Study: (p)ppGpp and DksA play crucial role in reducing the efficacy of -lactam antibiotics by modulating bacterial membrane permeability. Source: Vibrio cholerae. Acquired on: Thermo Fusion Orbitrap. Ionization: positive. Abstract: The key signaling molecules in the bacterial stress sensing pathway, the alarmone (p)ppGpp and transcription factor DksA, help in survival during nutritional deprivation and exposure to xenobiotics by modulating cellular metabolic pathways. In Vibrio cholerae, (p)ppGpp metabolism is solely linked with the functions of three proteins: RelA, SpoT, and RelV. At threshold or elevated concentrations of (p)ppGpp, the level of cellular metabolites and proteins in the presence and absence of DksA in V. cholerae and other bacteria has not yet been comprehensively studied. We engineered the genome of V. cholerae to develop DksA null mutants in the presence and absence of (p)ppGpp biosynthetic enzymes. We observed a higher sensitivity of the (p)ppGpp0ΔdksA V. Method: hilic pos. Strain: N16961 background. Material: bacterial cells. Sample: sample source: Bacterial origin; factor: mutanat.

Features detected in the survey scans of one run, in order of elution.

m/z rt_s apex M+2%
348.3110 1098 7.9e3 -
272.2585 1098 6.8e3 -
157.0860 1098 5.6e3 -
588.6513 1098 5.2e3 -
151.1118 1100 7.7e3 -
263.2492 1102 1.0e4 -
229.1435 1102 5.6e3 -
284.8054 1102 5.5e3 -
96.0445 1102 5.4e3 -
176.0923 1102 5.3e3 -
194.1175 1103 3.4e4 -
167.1067 1103 8.4e3 -
173.1173 1103 6.2e3 -
171.1380 1105 1.8e4 -
127.1118 1105 6.9e3 -
287.2217 1107 7.5e4 -
79.0214 1107 4.9e4 -
483.0760 1107 1.7e4 -
143.1067 1107 1.4e4 -
207.1744 1107 9.1e3 -
138.1359 1107 6.1e3 -
201.1485 1107 5.5e3 -
199.1693 1109 7.0e4 -
136.0216 1109 3.6e4 -
448.1169 1109 7.4e3 -
219.1744 1109 6.9e3 -
163.0390 1109 6.4e3 -
121.1012 1109 5.4e3 -
94.9297 1110 5.8e4 -
234.2428 1110 1.6e4 -
116.0707 1110 1.4e4 -
221.1536 1110 9.3e3 -
256.1908 1110 6.2e3 -
394.3470 1110 5.4e3 -
255.2319 1112 1.2e4 -
87.0442 1112 7.1e3 -
124.0394 1114 5.0e4 -
217.2162 1114 8.5e3 -
227.2006 1114 7.3e3 -
128.1071 1114 5.3e3 -
